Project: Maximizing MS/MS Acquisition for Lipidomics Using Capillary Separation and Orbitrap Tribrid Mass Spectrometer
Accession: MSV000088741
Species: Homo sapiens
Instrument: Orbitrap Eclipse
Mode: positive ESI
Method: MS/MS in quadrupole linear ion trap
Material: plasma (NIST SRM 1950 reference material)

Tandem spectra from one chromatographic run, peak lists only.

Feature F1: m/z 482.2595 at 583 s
56.961=2716;68.946=5526;81.023=3767;83.115=3258;83.934=3379;
85.013=4157;94.996=3532;96.950=9999;98.985=7324;101.009=6228;
102.043=6604;109.140=4613;111.057=5923;113.012=5445;114.956=2398;
121.077=2707;123.154=6762;129.096=3743;132.990=3743;134.961=4592;
141.008=4459;167.050=3816;169.060=3404;184.134=8440;202.010=4494;
216.071=2491;312.050=3609;338.201=2781;340.797=2832;381.995=3521;
382.384=2932;391.005=7892;391.321=2528;408.113=3313;446.994=3985;
464.238=5038

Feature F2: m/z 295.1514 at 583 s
56.961=1333;73.067=2291;85.007=384;91.002=2295;95.078=312;
109.103=345;123.057=532;131.083=458;133.074=358;137.088=355;
193.122=338;221.112=693;225.012=9999;227.012=1670;229.035=320;
277.142=518

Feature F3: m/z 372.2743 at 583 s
73.060=351;111.056=329;123.127=692;129.144=571;148.079=1207;
158.160=794;176.080=9999;216.074=622;286.075=543

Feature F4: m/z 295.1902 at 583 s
56.992=1268;73.001=2279;84.994=355;91.080=2341;123.107=494;
131.066=511;133.095=384;221.144=602;224.994=9999;227.074=1546;
277.196=417

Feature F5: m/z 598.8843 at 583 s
81.047=1694;84.051=4124;102.020=9999;124.168=2500;146.033=1575;
166.197=2272;170.168=1490;184.067=4896;202.054=7932;203.099=1896;
216.150=1870;225.135=1491;246.143=7404;284.122=2026;284.772=1548;
285.219=5931;325.690=1516;334.682=3895;335.284=5203;347.799=1412;
375.732=1639;376.318=2359;385.143=2599;406.759=3778;407.361=1709;
418.792=2121;448.130=4250;455.837=1534;476.323=2292;477.007=4510;
485.178=3414;498.940=4796;526.331=4549;548.817=4878;567.365=1792;
568.581=3306

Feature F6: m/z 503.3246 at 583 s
84.013=740;86.065=6082;121.046=2338;123.110=3929;124.103=814;
133.083=1175;135.925=1585;137.084=693;143.110=678;149.047=1435;
162.016=624;165.074=770;166.931=991;168.113=593;177.061=660;
184.041=962;202.099=2515;216.127=858;246.051=685;255.080=668;
258.047=616;259.027=879;281.110=868;284.899=669;298.238=605;
299.084=2690;344.832=645;383.054=639;403.425=596;409.067=1042;
409.461=795;415.024=653;440.346=1290;467.327=9999;485.021=635;
485.383=1277

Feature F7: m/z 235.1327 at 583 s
56.949=9999;69.052=502;81.035=515;86.078=513;93.019=438;
95.094=711;100.976=355;102.049=523;105.086=441;107.048=372;
109.094=557;119.126=548;121.153=557;123.054=1034;131.117=302;
133.096=729;135.083=427;137.061=512;147.021=585;151.053=392;
161.009=700;163.013=349;164.883=381;165.194=459;175.083=833;
177.128=572;179.116=9721;180.020=492;189.091=849;193.017=580;
207.013=551;217.071=1476;220.101=414

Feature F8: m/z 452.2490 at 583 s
81.027=3729;84.032=2666;96.949=1724;99.033=4425;101.127=1322;
102.087=3581;115.066=1949;123.116=9999;124.143=4004;143.005=4979;
145.041=1704;156.033=1362;158.968=3200;183.995=6026;202.074=8513;
206.053=1298;215.153=2405;216.156=7930;250.195=2580;256.045=1243;
284.121=2959;285.044=2391;291.151=2112;299.149=1418;324.147=1222;
328.232=1289;334.806=1462;346.120=1494;355.882=3005;370.834=1609;
384.704=2648;391.785=3499;407.294=3526;416.209=1253;428.806=1343;
434.334=2239

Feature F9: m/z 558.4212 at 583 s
58.997=9999;80.957=605;84.092=766;86.004=766;95.001=891;
97.077=1382;101.045=996;102.042=1572;108.933=681;110.979=683;
113.124=752;115.027=1465;117.048=6748;123.041=2275;133.073=1132;
137.064=818;142.886=556;175.051=3162;201.962=1382;206.839=607;
215.070=562;216.115=1342;232.933=539;251.252=648;256.270=641;
284.095=932;300.054=907;310.991=696;325.733=553;344.278=1140;
347.250=963;493.906=677;498.395=581;505.070=1057;540.359=1263;
541.319=619

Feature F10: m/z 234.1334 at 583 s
44.900=1595;54.945=1701;56.973=1606;68.924=687;71.029=658;
74.899=552;82.996=1225;84.115=892;85.024=695;99.058=727;
101.095=1347;111.010=6126;117.083=872;118.995=1605;123.129=1023;
130.967=710;132.976=1118;134.049=1008;137.012=979;142.884=639;
145.054=744;145.981=577;146.979=652;155.097=6143;159.974=1124;
173.011=9065;174.056=792;177.104=751;177.975=1029;188.199=882;
198.850=652;199.205=564;205.985=1096;214.039=627;216.197=2373;
217.019=9999

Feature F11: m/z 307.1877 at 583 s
58.966=2887;80.990=2166;83.069=1768;95.059=4755;99.030=6793;
102.083=1782;107.102=3732;121.077=9999;123.118=4710;124.966=1862;
127.050=2129;133.168=3405;135.087=1757;136.999=1940;141.047=1805;
145.006=2711;149.054=6010;150.974=1881;158.983=2092;160.948=1900;
165.041=5161;166.940=1707;173.102=3450;177.199=2082;189.005=3920;
202.120=1672;213.036=3388;217.123=1885;225.204=1798;229.096=3639;
233.064=2854;247.036=4049;249.069=3871;260.898=2759;271.180=3889;
289.144=9386

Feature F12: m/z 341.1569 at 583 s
54.907=1466;57.075=532;58.066=924;68.993=538;73.019=6576;
80.968=1096;85.036=705;91.077=6836;95.039=941;97.025=709;
99.078=9999;107.075=552;109.101=707;111.082=531;113.921=589;
121.010=651;123.090=1182;125.136=513;133.130=1934;135.048=584;
137.019=784;140.091=1049;151.076=523;165.039=831;177.068=9734;
192.986=799;201.993=701;209.192=795;224.998=596;253.184=648;
254.047=692;267.166=644;281.092=783;295.164=740;323.048=1440;
325.078=2816

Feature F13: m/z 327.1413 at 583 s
57.027=917;67.002=921;71.059=563;83.069=490;84.074=759;
84.953=946;95.044=1619;99.000=9999;100.091=1204;102.079=644;
109.001=596;121.108=857;123.090=1971;137.027=491;145.028=461;
152.973=1635;162.952=1162;163.961=856;164.860=634;169.109=687;
171.002=455;175.024=1519;179.144=639;197.081=439;202.076=651;
215.119=562;228.060=732;229.090=658;233.090=2339;237.036=460;
251.039=1079;253.017=708;267.164=808;281.192=489;291.180=692;
309.106=1352

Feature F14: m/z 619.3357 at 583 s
73.017=1129;80.986=2180;82.986=1231;84.046=1039;101.959=2262;
123.096=5933;124.096=1851;135.954=3315;173.153=1250;181.986=1140;
184.130=1816;202.048=9999;216.104=6642;218.044=1276;285.038=1117;
313.365=1523;331.276=1046;333.013=1150;338.938=1991;341.272=1346;
353.215=1916;357.927=1181;383.255=3827;393.137=1531;405.276=2874;
419.242=9592;496.170=1047;501.907=1516;537.419=1045;540.913=1068;
547.392=1201;555.490=1351;556.538=1192;561.935=1055;583.380=5260;
601.237=1478

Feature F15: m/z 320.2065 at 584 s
56.953=2800;58.911=2037;80.934=2948;83.080=2553;85.058=2052;
95.029=2094;97.004=6367;99.000=5552;102.046=1681;109.076=3183;
111.088=3557;113.111=9480;115.013=3297;121.061=8147;122.153=1656;
123.119=9999;125.055=3167;127.073=3569;136.964=2265;139.058=2415;
145.068=1782;146.985=1723;164.052=1920;165.014=2221;170.967=1643;
179.036=3390;189.061=2229;202.106=2363;225.174=2220;226.043=3853;
243.072=2028;257.149=1826;262.074=1846;285.272=2558;292.207=1777;
302.130=3996

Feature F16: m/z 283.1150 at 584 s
54.912=1111;88.061=3803;142.046=9999

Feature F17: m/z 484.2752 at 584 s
81.002=2822;83.959=1408;95.034=1609;97.067=2598;99.022=3057;
100.099=1294;101.057=7646;102.113=5099;110.990=1194;121.017=1314;
123.126=9999;124.017=1813;131.099=1902;133.084=1469;140.139=1170;
144.993=1096;184.186=4206;193.107=1162;202.065=6168;203.137=1253;
216.142=1750;228.031=1461;255.065=1515;258.018=1177;284.238=1898;
284.706=2763;298.173=1047;342.233=5731;366.315=1261;384.149=1565;
384.721=1097;392.981=1519;433.102=1276;449.146=1285;465.725=1126;
466.187=2148

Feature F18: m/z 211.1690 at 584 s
56.044=5649;57.080=5551;66.938=8280;69.024=6913;69.953=6230;
71.034=5082;80.968=5497;82.115=4209;83.028=4843;85.947=2749;
91.016=3047;93.056=4536;95.122=9999;96.049=7563;97.092=6035;
106.015=3222;108.055=3171;109.067=6987;110.121=6420;111.100=2837;
124.045=3679;130.076=3776;132.998=4284;134.080=5292;138.118=2737;
148.037=3540;149.009=6347;150.156=3220;152.008=5527;154.069=3818;
155.995=2983;165.962=3762;176.061=6054;184.124=4475;194.081=3742;
195.134=3786

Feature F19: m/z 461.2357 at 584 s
72.957=1564;84.044=888;90.919=1055;100.116=307;111.004=377;
119.079=1057;123.101=904;128.970=462;133.050=1548;147.056=729;
148.942=1594;166.214=895;166.993=843;202.059=349;223.060=423;
224.964=446;285.056=361;298.147=3371;325.062=339;341.058=1827;
343.043=338;358.978=9999;429.105=3032;445.148=800

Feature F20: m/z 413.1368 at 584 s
68.964=1396;81.000=1530;83.084=740;84.058=1245;97.059=953;
102.078=1078;107.098=648;111.101=1604;114.934=715;119.115=1143;
120.979=873;123.036=3628;129.012=1139;133.082=5518;134.964=961;
142.983=9999;147.071=1054;149.046=992;180.884=695;202.105=1765;
203.055=787;208.935=829;212.966=1161;215.039=682;220.949=727;
223.096=1126;251.129=1185;267.115=1686;281.113=719;312.980=1156;
325.119=861;339.049=981;353.239=677;367.203=870;377.221=715;
395.157=1680

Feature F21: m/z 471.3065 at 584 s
81.039=442;84.049=406;102.086=9999;123.084=2371;128.113=450;
162.074=353;184.233=1203;202.094=1047;284.186=380;302.044=470;
324.134=790;331.175=1743;371.169=6106;424.312=1046

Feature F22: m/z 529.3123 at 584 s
58.994=789;80.979=765;83.087=651;84.044=2190;87.073=724;
97.090=699;99.071=683;100.124=1233;104.086=715;123.067=8903;
125.074=689;128.112=1399;133.022=684;145.051=943;184.087=4570;
202.208=1072;203.017=981;208.983=1049;219.948=1358;245.926=905;
253.095=698;260.085=1599;267.193=653;281.131=713;285.238=764;
328.056=946;342.114=1225;360.028=1997;382.261=1703;389.158=2634;
428.131=755;429.221=9999;457.382=902;469.247=1769;482.376=2109;
511.286=1694

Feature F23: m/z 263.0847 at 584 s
57.031=573;69.038=389;80.980=615;83.009=390;95.038=483;
107.051=554;109.143=517;111.117=309;119.088=437;121.029=388;
123.091=784;133.080=822;135.087=737;137.096=397;144.953=421;
147.096=481;149.105=467;162.996=1555;164.092=2049;164.968=1137;
175.048=385;177.110=384;187.062=321;189.096=432;203.168=997;
205.010=415;217.037=547;221.005=9999;245.136=1367

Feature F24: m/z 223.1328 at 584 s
56.915=576;73.052=1407;75.070=625;91.045=1671;93.031=935;
95.025=424;107.121=420;121.002=492;123.100=343;135.060=341;
149.044=9999;163.100=594;165.050=451;166.950=372;176.997=833;
181.108=510;205.106=651;208.986=623

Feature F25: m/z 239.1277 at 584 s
56.990=4401;58.950=924;69.064=843;71.024=824;73.001=3707;
81.105=1772;83.059=1050;85.020=1588;89.022=3091;91.094=5125;
95.088=2040;97.062=1125;99.071=996;104.992=3456;109.047=2801;
111.077=1220;119.087=1471;121.109=1407;123.059=4245;125.041=728;
133.061=2410;137.026=1171;146.978=1135;149.066=1733;151.066=879;
156.844=878;161.083=1456;163.065=1539;164.979=2385;167.033=849;
179.041=2433;181.016=761;193.114=2153;197.055=1869;211.044=871;
221.101=9999

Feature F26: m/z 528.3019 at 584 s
58.919=9999;68.891=1896;73.025=1588;81.115=2428;84.065=3368;
85.051=2942;87.093=9683;97.071=5517;99.090=3817;102.024=5850;
109.092=1756;113.046=2975;117.085=5733;119.066=2681;131.095=1737;
133.093=4936;135.029=1936;145.049=1914;158.049=1872;171.022=2224;
175.054=2827;184.191=3346;202.020=5822;216.114=3288;245.046=2619;
284.139=1738;285.072=2352;299.197=2404;367.051=1900;427.108=3620;
457.387=2318;468.274=2487;470.124=3944;475.203=2005;493.320=2519;
510.151=5806

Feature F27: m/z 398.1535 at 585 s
54.982=320;57.906=311;58.896=330;61.943=371;81.095=432;
84.081=301;85.108=316;97.043=482;99.077=436;101.072=321;
101.971=479;123.087=1267;133.010=394;142.102=397;172.040=506;
202.051=817;210.084=475;228.983=368;252.988=9999;279.118=1180;
380.124=659

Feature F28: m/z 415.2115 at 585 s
81.021=1040;82.992=324;84.034=682;85.033=375;91.012=309;
95.095=341;99.072=429;100.044=345;101.993=609;114.990=413;
120.117=3650;123.085=5019;129.014=407;133.073=424;135.063=360;
143.071=1092;144.939=465;158.999=1597;176.047=642;177.129=455;
202.143=6996;216.076=9999;242.108=459;255.082=392;284.118=876;
298.207=334;323.165=353;345.764=320;346.217=345;398.273=868

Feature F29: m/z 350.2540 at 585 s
56.008=584;56.925=718;57.925=684;81.024=1637;84.067=1193;
84.997=782;94.987=934;97.118=1086;99.074=1689;101.048=647;
102.093=1067;105.002=692;109.012=944;113.084=843;114.962=915;
119.142=698;123.101=4218;128.026=590;133.084=3610;135.091=1014;
140.062=562;143.068=5009;144.129=564;144.999=2275;159.027=1916;
171.102=9999;184.168=6098;184.837=565;186.091=1091;202.115=6235;
209.020=832;216.180=3486;218.017=767;242.950=1031;250.086=3042;
324.077=1002

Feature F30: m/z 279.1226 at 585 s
56.951=1682;58.958=381;60.980=476;81.075=332;86.986=508;
95.076=402;109.036=307;121.055=323;133.017=431;148.987=9999;
165.041=319;219.093=415;261.099=334

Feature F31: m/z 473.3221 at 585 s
81.032=1528;85.105=854;102.073=9999;103.102=1089;111.051=752;
119.089=4199;120.962=894;123.102=5861;124.152=1482;133.047=1473;
137.053=739;143.093=1112;151.103=778;156.102=723;164.955=1576;
184.075=1402;193.040=1189;202.169=994;216.039=4737;217.160=2958;
251.131=665;255.095=852;258.073=3069;259.094=3554;267.085=1071;
269.088=809;281.201=1077;284.121=780;285.023=855;285.355=774;
333.124=694;335.128=705;341.216=761;373.143=2834;412.846=685;
426.352=1614

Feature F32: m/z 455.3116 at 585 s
84.066=1567;85.088=1265;86.019=9999;95.052=1739;99.011=1595;
101.081=1469;102.120=3004;109.010=1690;111.037=1267;112.862=1282;
119.093=7807;121.078=1591;123.088=6811;125.006=1461;132.957=3689;
142.172=1536;168.135=2605;179.183=1527;180.991=1299;184.175=2214;
193.095=2652;195.028=1485;202.113=3699;207.173=1647;215.038=1347;
231.152=1522;234.040=1615;251.072=1288;267.258=2617;286.310=1417;
331.080=1908;355.210=1903;408.411=2156;423.261=1411;437.098=2983;
437.450=2067

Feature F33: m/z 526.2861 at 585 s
69.005=432;81.061=771;84.071=1541;97.040=701;99.081=964;
100.056=1030;101.063=702;102.037=7934;112.978=717;115.009=643;
123.135=4449;128.120=707;166.098=1080;184.122=3724;202.077=4376;
216.212=536;234.262=899;284.178=1212;285.338=954;302.186=992;
325.743=1705;334.796=3993;367.060=462;375.756=9999;376.154=997;
385.123=1595;398.920=505;402.161=798;406.188=911;425.763=481;
426.309=1104;454.904=708;456.230=915;467.228=681;476.300=6712;
485.294=1683

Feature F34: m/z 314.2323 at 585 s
54.964=6479;57.014=1019;57.979=812;59.911=1310;68.958=580;
79.048=452;80.982=4731;85.062=9999;91.066=7851;92.036=4467;
98.986=1095;100.041=1038;107.062=339;109.112=401;115.036=304;
123.095=1521;125.028=325;126.102=415;135.107=657;144.113=369;
149.029=4172;149.984=2837;153.021=613;182.065=761;196.050=345;
202.054=500;216.116=867;223.884=322;225.073=8305;225.976=666;
255.083=1413

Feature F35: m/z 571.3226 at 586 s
81.087=272;84.030=224;123.072=2888;124.067=259;181.080=276;
184.143=273;202.032=4045;215.022=243;216.143=536;255.082=228;
284.055=290;285.141=276;324.191=904;331.121=327;357.108=336;
367.376=225;371.218=7270;402.384=220;524.215=281;553.268=322;
571.319=9999

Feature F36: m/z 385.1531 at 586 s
72.957=1418;81.027=1009;90.985=2837;99.014=942;122.971=3198;
125.098=763;143.109=1653;149.095=2790;151.024=1150;167.093=3347;
169.077=892;181.125=1025;183.072=2098;195.090=1543;197.016=992;
202.231=1232;221.137=2629;223.092=2986;225.048=5624;226.180=2715;
227.017=9999;229.126=1964;239.042=3293;240.133=1440;241.095=4101;
246.049=983;255.209=5483;256.051=777;281.086=1060;283.230=807;
297.155=2186;299.033=2280;301.004=2759;327.051=1282;351.150=805;
369.046=1484

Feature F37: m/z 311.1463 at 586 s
56.990=776;59.013=371;69.017=608;72.979=1649;83.057=434;
83.989=315;85.002=654;91.050=1604;95.036=416;97.134=323;
107.060=339;109.082=603;111.098=454;121.073=432;123.090=1323;
135.078=329;137.096=492;147.033=937;149.071=441;162.986=843;
165.038=712;175.061=342;193.070=320;195.120=494;209.165=431;
221.059=8227;223.165=577;225.049=4336;226.999=702;237.084=579;
239.114=9999;251.267=883;253.140=376;265.092=487;283.151=403;
293.130=773

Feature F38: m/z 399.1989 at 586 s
54.945=980;56.915=2800;71.064=1806;81.007=2464;83.063=1344;
84.100=1216;85.104=1656;99.029=932;101.056=2426;102.115=4920;
109.089=1029;111.089=1919;123.130=7477;128.961=1860;143.112=3330;
145.026=1606;146.971=1024;184.099=3010;193.096=3824;199.094=3730;
202.111=8206;213.124=9999;227.052=1153;234.206=929;245.209=886;
246.074=2406;254.047=2484;255.117=1431;265.053=1471;285.224=1029;
299.090=1348;317.790=892;325.229=874;334.653=870;346.248=1018;
381.202=1110

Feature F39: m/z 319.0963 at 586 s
54.942=335;57.003=369;81.040=715;84.045=464;85.054=591;
95.027=580;97.101=530;98.990=1752;104.966=323;109.124=429;
111.129=580;121.008=9999;123.035=799;137.129=401;143.004=406;
145.026=506;147.089=387;149.101=494;156.951=534;159.142=524;
165.011=459;187.025=317;197.065=359;202.185=565;203.208=393;
215.161=308;225.101=5951;227.164=365;231.080=429;241.043=691;
245.125=485;255.087=476;258.940=404;273.126=1021;287.052=357;
301.149=1438

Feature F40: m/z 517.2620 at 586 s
84.002=3321;91.061=1451;102.039=5945;120.969=3746;123.084=9999;
136.940=1861;142.047=1595;148.985=1671;166.032=1486;168.095=1356;
181.100=1853;184.116=1811;195.122=2579;197.120=2059;200.119=1807;
202.108=2182;211.134=1530;221.087=4514;224.955=3850;237.022=3168;
239.120=5499;255.177=2266;259.304=1473;260.087=3104;261.028=1725;
269.148=1663;295.115=1430;311.024=1526;317.080=1373;327.104=1939;
385.156=1458;441.169=1807;464.348=2873;485.204=1568;499.143=5284;
499.510=2490
